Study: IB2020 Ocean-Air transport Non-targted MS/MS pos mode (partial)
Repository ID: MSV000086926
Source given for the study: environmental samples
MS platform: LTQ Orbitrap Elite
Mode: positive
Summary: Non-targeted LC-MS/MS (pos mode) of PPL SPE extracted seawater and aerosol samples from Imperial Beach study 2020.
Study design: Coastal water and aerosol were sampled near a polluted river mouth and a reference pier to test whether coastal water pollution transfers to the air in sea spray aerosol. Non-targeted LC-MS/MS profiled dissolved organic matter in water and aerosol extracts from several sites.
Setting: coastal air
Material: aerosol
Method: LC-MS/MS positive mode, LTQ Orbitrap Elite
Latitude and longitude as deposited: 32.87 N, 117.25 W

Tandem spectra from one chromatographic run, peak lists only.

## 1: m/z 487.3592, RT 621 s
487.3593 100
367.2807 1

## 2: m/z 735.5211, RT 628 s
735.5204 100

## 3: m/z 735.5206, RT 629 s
735.5211 100
735.6325 3

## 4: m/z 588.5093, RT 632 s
82.9892 100
229.1790 76
189.9801 40
276.7602 40
105.0692 39
248.8448 39
149.0657 37
98.9026 36
75.0579 35
294.2120 35
458.9800 35
143.8371 34
431.2894 31
135.1156 30

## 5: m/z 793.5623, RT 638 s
793.5620 100

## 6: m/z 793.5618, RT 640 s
793.5621 100

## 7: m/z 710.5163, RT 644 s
553.3321 100
497.2702 84
496.2675 71
552.3298 64
609.3964 48
495.2618 19
608.3871 10
551.3235 9
665.4512 7
440.2086 4
141.1140 4
441.2069 3
309.8963 3
93.9481 3

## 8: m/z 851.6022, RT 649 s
851.6032 100
851.8062 4
851.7414 3

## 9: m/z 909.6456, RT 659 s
909.6450 100
276.1059 1
302.7216 1
750.7594 1
196.0233 1
616.9301 1
253.7786 1
159.0970 1
294.8244 1
92.9296 1
864.9160 1

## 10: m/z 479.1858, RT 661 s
474.1801 100
274.1217 59
451.1636 52
260.1062 52
261.1138 28
456.1686 28
316.1691 23
246.0906 23
275.1294 21
191.0359 19
288.1374 14
479.1827 14
395.1157 13
339.0544 11

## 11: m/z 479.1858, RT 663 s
474.1807 100
260.1064 71
274.1221 53
451.1646 52
246.0910 32
456.1691 30
261.1140 28
316.1691 27
275.1303 18
191.0360 15
247.0985 15
327.0558 15
339.0550 14
341.0698 14

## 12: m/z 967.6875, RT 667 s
967.6861 100
416.0071 1
97.9691 1
464.4416 1
592.7017 1
83.1145 1
426.0567 1
199.9355 1
325.1654 1
56.0679 1
907.5715 1
71.0421 1
58.0070 1
271.3155 1
